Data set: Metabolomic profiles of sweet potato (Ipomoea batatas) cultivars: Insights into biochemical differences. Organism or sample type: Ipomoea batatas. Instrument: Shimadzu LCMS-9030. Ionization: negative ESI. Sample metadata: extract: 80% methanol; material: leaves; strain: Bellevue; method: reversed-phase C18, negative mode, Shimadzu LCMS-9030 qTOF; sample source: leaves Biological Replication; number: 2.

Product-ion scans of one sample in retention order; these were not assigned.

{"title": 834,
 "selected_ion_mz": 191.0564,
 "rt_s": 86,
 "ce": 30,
 "peak_list": {"111.008": 1000}}

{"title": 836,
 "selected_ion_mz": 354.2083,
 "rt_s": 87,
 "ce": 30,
 "peak_list": {"107.050": 32, "112.047": 35, "127.040": 62, "134.037": 90, "135.044": 825, "135.109": 20, "136.048": 792, "155.035": 45, "161.024": 27, "162.027": 41, "173.045": 70, "174.049": 27, "179.035": 241, "180.038": 414, "191.056": 1000, "192.060": 719}}

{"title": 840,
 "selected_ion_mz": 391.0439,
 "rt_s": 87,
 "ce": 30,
 "peak_list": {"135.045": 686, "182.215": 239, "216.991": 1000, "297.382": 110}}

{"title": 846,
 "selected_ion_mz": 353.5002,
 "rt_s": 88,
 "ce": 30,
 "peak_list": {"107.049": 24, "111.044": 40, "127.040": 40, "133.027": 26, "134.037": 104, "135.045": 858, "136.049": 69, "161.024": 30, "179.035": 272, "180.039": 31, "191.056": 1000, "192.060": 59}}

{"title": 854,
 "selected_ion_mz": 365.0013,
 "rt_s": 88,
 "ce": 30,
 "peak_list": {"108.022": 463, "109.029": 316, "119.049": 252, "120.996": 379, "153.018": 1000, "210.992": 799}}

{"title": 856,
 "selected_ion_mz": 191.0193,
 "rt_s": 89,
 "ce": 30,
 "peak_list": {"111.008": 1000}}

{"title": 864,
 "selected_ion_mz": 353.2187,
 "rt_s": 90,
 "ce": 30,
 "peak_list": {"111.045": 23, "127.039": 33, "134.037": 82, "135.045": 814, "161.024": 34, "173.045": 31, "179.035": 315, "191.056": 1000, "191.139": 25, "191.149": 25}}

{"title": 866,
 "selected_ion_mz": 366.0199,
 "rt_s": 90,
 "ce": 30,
 "peak_list": {"109.027": 670, "154.024": 1000, "160.040": 659}}

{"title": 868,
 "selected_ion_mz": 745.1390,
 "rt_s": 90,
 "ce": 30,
 "peak_list": {"375.069": 927, "391.045": 1000, "745.130": 133}}

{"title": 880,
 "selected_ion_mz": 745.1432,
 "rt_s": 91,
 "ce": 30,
 "peak_list": {"191.055": 87, "353.091": 141, "375.069": 506, "391.046": 1000}}

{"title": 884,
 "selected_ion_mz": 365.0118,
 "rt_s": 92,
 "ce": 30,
 "peak_list": {"108.021": 374, "109.029": 643, "119.050": 393, "120.996": 357, "152.010": 62, "153.019": 1000, "210.991": 465}}

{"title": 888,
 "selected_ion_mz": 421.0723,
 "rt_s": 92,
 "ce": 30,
 "peak_list": {"135.046": 72, "179.002": 71, "179.034": 456, "201.017": 582, "375.069": 1000}}

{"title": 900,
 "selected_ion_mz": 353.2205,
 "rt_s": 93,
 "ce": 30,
 "peak_list": {"107.050": 22, "111.045": 21, "127.039": 28, "134.037": 90, "135.045": 828, "135.118": 21, "161.024": 36, "173.046": 30, "179.035": 348, "191.056": 1000, "191.139": 23, "191.149": 24}}

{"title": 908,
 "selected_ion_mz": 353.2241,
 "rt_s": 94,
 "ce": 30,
 "peak_list": {"107.050": 22, "111.045": 24, "127.040": 31, "134.037": 95, "135.045": 843, "155.034": 20, "161.024": 44, "173.045": 32, "179.035": 333, "191.056": 1000, "191.139": 43}}

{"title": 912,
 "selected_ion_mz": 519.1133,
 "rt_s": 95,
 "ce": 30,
 "peak_list": {"289.074": 1000}}

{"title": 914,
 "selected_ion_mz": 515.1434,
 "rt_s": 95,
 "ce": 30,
 "peak_list": {"179.036": 418, "191.056": 1000, "353.087": 269}}

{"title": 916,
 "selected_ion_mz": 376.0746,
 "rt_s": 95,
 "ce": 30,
 "peak_list": {"135.043": 330, "179.038": 403, "202.021": 1000}}

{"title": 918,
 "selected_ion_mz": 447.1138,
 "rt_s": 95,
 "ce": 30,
 "peak_list": {"152.011": 1000, "447.116": 426}}

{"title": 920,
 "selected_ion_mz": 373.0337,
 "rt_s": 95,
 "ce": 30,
 "peak_list": {"149.061": 1000, "219.029": 756, "233.044": 629}}

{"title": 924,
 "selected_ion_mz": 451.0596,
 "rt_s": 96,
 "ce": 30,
 "peak_list": {"109.030": 140, "125.024": 230, "135.044": 70, "137.023": 102, "149.023": 70, "151.039": 176, "161.060": 76, "167.035": 91, "179.035": 214, "187.041": 108, "188.048": 86, "191.056": 97, "203.071": 311, "205.051": 203, "227.071": 83, "245.082": 709, "271.059": 55, "289.072": 1000}}

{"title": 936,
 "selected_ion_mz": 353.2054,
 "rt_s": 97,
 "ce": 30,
 "peak_list": {"107.050": 22, "111.045": 25, "127.040": 33, "134.037": 95, "135.045": 827, "135.117": 44, "161.024": 36, "173.046": 41, "179.035": 362, "191.056": 1000}}

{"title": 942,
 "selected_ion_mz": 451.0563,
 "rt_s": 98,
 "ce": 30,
 "peak_list": {"109.029": 128, "123.044": 49, "125.023": 69, "137.024": 150, "149.024": 63, "161.025": 51, "161.059": 75, "162.030": 63, "164.011": 63, "175.044": 96, "179.035": 169, "187.040": 79, "191.056": 82, "203.071": 317, "205.050": 246, "227.074": 57, "245.081": 600, "289.073": 1000}}

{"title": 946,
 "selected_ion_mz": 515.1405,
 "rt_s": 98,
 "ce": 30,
 "peak_list": {"191.056": 1000}}

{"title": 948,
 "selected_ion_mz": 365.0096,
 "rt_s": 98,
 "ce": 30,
 "peak_list": {"108.022": 406, "109.029": 820, "119.050": 754, "120.996": 849, "153.020": 1000, "163.038": 153, "210.993": 706}}

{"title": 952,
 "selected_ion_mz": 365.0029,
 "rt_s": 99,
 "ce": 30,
 "peak_list": {"108.022": 346, "109.030": 683, "119.050": 726, "120.996": 959, "153.018": 1000, "210.993": 754}}

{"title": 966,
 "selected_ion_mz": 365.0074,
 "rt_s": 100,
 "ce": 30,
 "peak_list": {"108.020": 338, "109.029": 508, "119.050": 717, "120.996": 547, "153.019": 1000, "210.993": 526}}

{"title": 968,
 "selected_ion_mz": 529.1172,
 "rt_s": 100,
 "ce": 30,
 "peak_list": {"341.088": 1000}}

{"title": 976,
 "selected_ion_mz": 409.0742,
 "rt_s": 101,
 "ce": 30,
 "peak_list": {"161.024": 1000}}

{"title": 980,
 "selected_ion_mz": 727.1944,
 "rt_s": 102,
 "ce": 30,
 "peak_list": {"607.261": 1000}}

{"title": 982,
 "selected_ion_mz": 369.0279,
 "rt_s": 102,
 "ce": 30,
 "peak_list": {"135.047": 298, "207.052": 1000}}
